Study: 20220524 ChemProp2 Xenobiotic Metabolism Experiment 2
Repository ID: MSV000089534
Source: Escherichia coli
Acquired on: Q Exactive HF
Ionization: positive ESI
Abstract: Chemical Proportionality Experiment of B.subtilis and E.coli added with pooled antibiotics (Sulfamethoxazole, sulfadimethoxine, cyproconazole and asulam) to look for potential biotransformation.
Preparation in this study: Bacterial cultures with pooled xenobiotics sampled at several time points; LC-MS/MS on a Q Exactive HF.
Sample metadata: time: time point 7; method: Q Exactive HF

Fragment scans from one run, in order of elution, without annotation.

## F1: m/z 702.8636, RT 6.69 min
90.9771 74, 127.1105 3, 158.9641 60, 224.9435 3, 226.9516 100, 362.9253 6,
523.9131 3, 598.3046 3

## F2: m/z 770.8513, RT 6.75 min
90.9771 57, 158.9641 63, 217.8780 29, 226.9515 100, 291.2981 3, 303.3355 7,
362.9259 11, 389.8763 3, 510.9216 4, 661.8602 4

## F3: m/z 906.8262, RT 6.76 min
90.9770 37, 158.9642 47, 220.7579 15, 226.9514 100, 294.9380 7, 362.9269 23,
430.9130 10, 452.2168 6, 487.3030 5, 558.8712 5

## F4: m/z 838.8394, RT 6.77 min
83.0835 3, 90.9771 51, 93.9422 4, 158.9642 50, 226.9294 4, 226.9513 100,
303.3220 7, 362.9276 17

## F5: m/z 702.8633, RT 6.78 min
89.0603 2, 90.9771 66, 158.9642 55, 203.1094 3, 222.1218 4, 226.9515 100,
303.3228 3, 362.9258 4

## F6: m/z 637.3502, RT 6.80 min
90.9767 5, 158.9645 6, 161.8518 5, 226.9508 7, 274.2947 5, 562.4650 6,
600.3026 5, 637.3486 100

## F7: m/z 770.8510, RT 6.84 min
90.9772 59, 158.9641 62, 226.9261 6, 226.9514 100, 230.0899 3, 294.9398 4,
362.9239 9

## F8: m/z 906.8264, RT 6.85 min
90.9772 34, 158.9642 46, 224.9522 6, 226.9515 100, 233.7620 5, 362.9247 19,
430.9074 5, 443.3635 5, 449.6805 5, 866.4371 5

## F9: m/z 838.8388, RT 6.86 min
74.0971 4, 90.9771 44, 158.9640 40, 226.9514 100, 294.9389 5, 303.3165 7,
303.3532 5, 362.9279 18, 430.9125 4, 695.1790 4

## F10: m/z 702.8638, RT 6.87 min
90.9771 77, 146.1776 3, 158.9641 65, 205.0349 3, 221.1002 7, 226.9515 100,
294.9389 3, 306.0359 3, 362.9247 5, 686.8416 3

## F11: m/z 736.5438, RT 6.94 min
57.0705 17, 74.0970 100, 121.8665 5, 224.9504 7, 380.2079 4, 439.2026 6,
495.2659 12, 551.3243 7, 607.3912 5, 716.3114 5

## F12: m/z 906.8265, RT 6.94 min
90.9771 54, 123.9098 5, 158.9640 47, 222.0384 13, 226.9267 6, 226.9511 100,
362.9242 22, 430.9116 12

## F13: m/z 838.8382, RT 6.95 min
90.9771 45, 158.9638 45, 226.9514 100, 303.3346 10, 362.9253 19, 691.4587 3,
780.0247 4

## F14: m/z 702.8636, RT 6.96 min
54.9363 2, 90.9771 71, 115.1145 2, 158.9640 65, 219.7994 8, 226.9514 100,
362.9242 6

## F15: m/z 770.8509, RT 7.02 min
90.9771 53, 118.1355 3, 158.9639 54, 193.8849 3, 226.9514 100, 294.9373 4,
303.3236 3, 362.9253 8, 431.1763 3, 604.9559 3

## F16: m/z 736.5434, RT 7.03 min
57.0707 11, 74.0971 100, 85.9956 4, 217.8996 7, 217.9247 27, 226.9512 6,
303.3276 8, 431.7917 5, 495.2655 10, 551.3316 6

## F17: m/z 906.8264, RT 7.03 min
64.0742 3, 72.9891 3, 90.9771 46, 158.9643 50, 222.0318 9, 226.9513 100,
294.9362 4, 362.9254 21, 430.9133 5, 482.9511 5

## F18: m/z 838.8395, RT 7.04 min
71.0029 2, 90.9771 43, 158.9641 50, 226.9515 100, 294.9378 4, 303.3138 5,
303.3477 5, 362.9255 18, 430.9146 4

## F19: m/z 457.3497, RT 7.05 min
57.7837 6, 70.7230 5, 90.5180 6, 184.8888 15, 229.5922 7, 303.3332 13,
457.3520 100

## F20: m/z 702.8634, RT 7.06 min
90.9771 64, 158.9641 64, 224.9449 4, 226.9514 100, 362.9263 3

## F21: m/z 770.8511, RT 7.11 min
90.9771 56, 126.1623 2, 158.9641 51, 205.0339 2, 226.9513 100, 294.9377 3,
362.9262 10

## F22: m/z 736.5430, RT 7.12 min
57.0705 13, 74.0970 100, 218.0573 31, 237.0786 4, 303.3215 6, 383.1375 6,
439.2015 5, 495.2629 11, 616.8992 4, 648.7706 4

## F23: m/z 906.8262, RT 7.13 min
84.8907 4, 90.9771 43, 158.9643 54, 219.1987 8, 219.2246 12, 226.9515 100,
252.2027 4, 294.9400 5, 362.9239 16, 430.9118 6

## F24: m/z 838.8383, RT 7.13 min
58.9999 2, 90.9770 47, 158.9639 51, 226.9512 100, 294.9387 3, 303.3383 7,
348.0103 3, 362.9245 16, 430.9118 5, 533.8026 3

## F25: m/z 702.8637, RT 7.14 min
61.9890 2, 90.9771 68, 128.0018 2, 142.9297 2, 158.9640 57, 218.9323 10,
226.9514 100, 294.9383 3, 303.3384 2, 362.9277 5

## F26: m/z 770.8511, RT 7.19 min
90.9771 59, 114.9719 2, 158.9642 58, 182.2357 2, 226.9515 100, 303.3380 3,
362.9261 8, 384.7769 2, 535.8803 2

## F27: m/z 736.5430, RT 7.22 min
57.0705 17, 74.0970 100, 224.9343 7, 299.1093 5, 383.1385 5, 439.2034 10,
476.8040 4, 495.2656 12, 551.3330 8, 654.1538 4

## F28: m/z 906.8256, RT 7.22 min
90.9771 42, 158.9640 48, 219.1449 16, 226.9514 100, 263.0777 3, 294.9388 5,
303.3309 5, 362.9269 16, 430.9121 7, 729.3779 4

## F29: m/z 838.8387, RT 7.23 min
83.1046 3, 90.9771 43, 158.9640 44, 226.9514 100, 240.1838 3, 294.9370 4,
303.3102 5, 303.3470 4, 362.9258 16, 430.9124 5

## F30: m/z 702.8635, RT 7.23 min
66.9788 2, 89.0600 2, 90.9771 73, 158.9641 62, 218.9280 7, 218.9543 3,
226.9515 100, 294.9389 2, 335.2581 2, 362.9255 4

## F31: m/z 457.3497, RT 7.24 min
99.0442 7, 184.8879 14, 210.9016 5, 224.9507 11, 457.3502 100

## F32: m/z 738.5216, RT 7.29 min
57.0704 11, 74.0970 100, 113.0394 4, 137.1646 3, 167.9590 4, 267.9358 4,
647.4160 5

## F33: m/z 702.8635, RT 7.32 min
63.9318 1, 64.9491 1, 90.9771 70, 158.9640 65, 216.0076 1, 226.9513 100,
226.9725 1, 294.9379 3, 303.3335 4, 362.9249 5

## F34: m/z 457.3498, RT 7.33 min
84.0529 6, 90.9141 5, 184.8878 5, 192.1054 5, 218.0426 11, 218.0681 27,
300.2086 5, 303.3280 10, 457.3505 100

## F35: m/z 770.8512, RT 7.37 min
90.9771 59, 158.9641 56, 221.2107 4, 221.2336 3, 226.9514 100, 294.9384 4,
362.9274 9, 430.9103 2, 552.8058 2, 755.1810 2

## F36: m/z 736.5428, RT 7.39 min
57.0705 17, 74.0970 100, 90.9769 5, 226.9511 5, 303.3319 15, 439.2005 8,
495.2650 13, 551.3353 8, 607.3929 4

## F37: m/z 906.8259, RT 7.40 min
90.9771 41, 158.9639 48, 187.0408 3, 224.9467 4, 226.9266 5, 226.9513 100,
279.0564 3, 294.9380 6, 362.9261 22, 430.9148 6

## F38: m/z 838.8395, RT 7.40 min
74.0971 4, 90.9771 47, 158.9641 48, 219.0530 13, 226.9513 100, 294.9380 5,
303.3302 2, 350.6697 2, 362.9268 17, 430.9101 3

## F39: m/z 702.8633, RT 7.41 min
90.9771 76, 128.0020 1, 158.9641 62, 226.9514 100, 294.9375 2, 303.3138 3,
303.3474 2, 362.9247 5, 475.6920 2, 619.9064 2

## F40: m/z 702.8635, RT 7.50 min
89.9091 1, 90.9771 64, 158.9641 62, 226.9514 100, 226.9727 1, 294.9400 2,
303.3109 2, 303.3456 2, 331.6871 1, 362.9251 6

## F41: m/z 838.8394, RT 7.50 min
74.0970 2, 90.9771 49, 158.9640 55, 217.9985 14, 226.9513 100, 294.9377 4,
303.3271 3, 362.9256 21, 430.9146 5, 772.0043 2

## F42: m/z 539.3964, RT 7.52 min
144.8362 6, 182.1201 6, 316.0309 6, 351.8503 6, 463.0770 6, 539.3956 100

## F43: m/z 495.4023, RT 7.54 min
208.8426 6, 210.7641 5, 217.9242 43, 303.3265 13, 384.3651 5, 495.3999 100

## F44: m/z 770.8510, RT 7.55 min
90.9771 60, 109.8421 2, 158.0916 2, 158.9641 59, 226.9515 100, 280.0893 2,
294.9395 4, 362.9262 11, 412.2335 2, 430.9119 2

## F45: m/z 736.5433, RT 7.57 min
57.0705 15, 74.0970 100, 128.1272 4, 135.0038 4, 218.7953 22, 226.9522 4,
303.3120 4, 383.1385 4, 439.2043 7, 495.2643 14

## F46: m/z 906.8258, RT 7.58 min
90.9771 41, 158.9641 49, 160.8942 2, 221.1040 5, 226.9514 100, 226.9744 3,
294.9380 4, 362.9259 20, 430.9122 8

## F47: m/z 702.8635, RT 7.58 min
90.9771 71, 158.9640 63, 219.1283 1, 226.9514 100, 226.9721 1, 294.9390 2,
303.3186 4, 303.3590 2, 317.0811 2, 362.9256 6

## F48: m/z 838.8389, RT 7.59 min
73.8916 1, 74.0966 2, 90.9771 48, 158.9641 48, 226.9514 100, 226.9888 2,
294.9398 3, 362.9264 16, 376.9349 2, 430.9128 5

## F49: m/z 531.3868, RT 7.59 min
90.9771 16, 90.9831 6, 104.9786 5, 145.0159 5, 158.9652 8, 170.8228 5,
224.9526 11, 261.8887 5, 312.2359 5, 531.3864 100

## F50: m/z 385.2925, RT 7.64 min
120.8963 6, 256.1093 5, 303.3337 10, 368.1972 5, 385.2925 100

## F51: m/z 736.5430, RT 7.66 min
57.0706 13, 74.0970 100, 224.9449 4, 327.0786 3, 383.1394 5, 439.1993 5,
495.2678 11, 551.3312 6, 607.3875 3, 720.2643 2

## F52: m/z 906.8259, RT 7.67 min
90.9771 48, 158.9640 49, 217.9546 13, 217.9800 5, 226.9514 100, 294.9377 5,
303.3230 4, 362.9255 19, 395.9708 2, 430.9118 8

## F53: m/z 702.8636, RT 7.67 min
90.9771 70, 158.9641 69, 226.9515 100, 294.9376 2, 303.3151 4, 303.3511 1,
362.9249 4, 398.9673 1

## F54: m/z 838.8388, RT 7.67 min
84.9714 2, 90.9771 45, 106.0634 2, 158.9642 51, 221.1140 6, 226.9516 100,
226.9736 2, 294.9376 5, 362.9254 15, 430.9117 5

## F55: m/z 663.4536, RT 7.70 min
55.0283 4, 57.0706 20, 136.0619 17, 224.9337 5, 327.0781 43, 383.1405 51,
439.2033 68, 495.2656 100, 551.3282 35, 607.3861 7

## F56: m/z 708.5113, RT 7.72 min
57.0706 15, 224.9429 9, 327.0774 23, 383.1404 43, 439.2045 60, 495.2660 100,
497.2730 6, 551.3284 50, 607.3911 28, 663.4456 9

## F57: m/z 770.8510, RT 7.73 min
90.9771 59, 158.9641 55, 226.9515 100, 294.9394 3, 303.3112 3, 362.9252 7,
407.2217 2, 545.7918 1, 716.7249 1, 721.0892 1

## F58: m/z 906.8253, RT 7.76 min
90.9771 46, 119.0678 2, 158.9642 46, 168.8927 2, 226.9514 100, 294.9377 6,
303.3388 6, 362.9255 19, 430.9146 6, 683.9440 2

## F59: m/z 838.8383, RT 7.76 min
74.0969 2, 90.9771 47, 158.9641 49, 221.0891 2, 221.1114 5, 226.9513 100,
294.9379 6, 362.9268 16, 430.9142 5, 551.3502 2

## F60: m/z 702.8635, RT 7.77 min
90.9771 77, 158.9642 63, 218.2664 4, 226.9514 100, 294.9383 2, 303.3438 2,
325.9444 1, 354.2201 1, 362.9252 6, 415.1888 1
